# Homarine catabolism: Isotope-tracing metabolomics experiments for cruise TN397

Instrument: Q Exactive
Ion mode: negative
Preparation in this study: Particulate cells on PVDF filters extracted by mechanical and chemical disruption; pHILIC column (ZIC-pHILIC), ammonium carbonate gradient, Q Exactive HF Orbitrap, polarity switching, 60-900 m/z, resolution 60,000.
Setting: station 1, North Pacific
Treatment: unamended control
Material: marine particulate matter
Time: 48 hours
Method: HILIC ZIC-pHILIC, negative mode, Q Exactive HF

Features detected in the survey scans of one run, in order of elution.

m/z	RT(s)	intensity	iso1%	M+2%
99.0076	137	3.1e5	-	-
127.0026	137	1.9e5	-	-
99.0440	137	1.1e5	-	-
111.0440	137	7.0e4	-	-
170.0815	137	6.1e4	-	-
230.1048	137	5.3e4	-	-
124.0461	137	4.0e4	-	-
289.0932	138	3.6e5	-	-
143.0342	138	1.3e5	-	-
119.0478	138	5.8e4	-	-
61.0270	139	1.3e5	-	-
191.0568	139	5.3e4	-	-
137.0347	142	1.5e5	-	-
61.0360	142	8.7e4	-	-
74.9925	142	7.3e4	-	-
61.0047	143	6.2e4	-	-
168.0588	143	3.9e4	-	-
248.8995	143	3.9e4	-	-
122.0235	145	8.4e4	-	-
213.0887	145	6.0e4	-	-
164.0344	145	4.2e4	-	-
90.9701	146	6.7e4	-	-
199.0734	146	6.1e4	-	-
155.0354	146	5.7e4	-	-
215.0095	146	4.4e4	-	-
154.9977	147	7.8e4	-	-
143.0705	147	4.3e4	-	-
61.0364	148	6.9e4	-	-
110.0712	148	4.0e4	-	-
61.0094	149	4.8e4	-	-
61.0172	151	4.5e5	-	-
158.0716	151	5.7e4	-	-
179.0568	151	4.3e4	-	-
115.0138	151	4.3e4	-	-
61.0011	152	4.4e5	-	-
216.0889	152	5.7e4	-	-
127.0026	152	3.8e4	-	-
114.9350	154	8.4e4	-	-
215.0094	154	5.2e4	-	-
249.0451	154	4.0e4	-	-
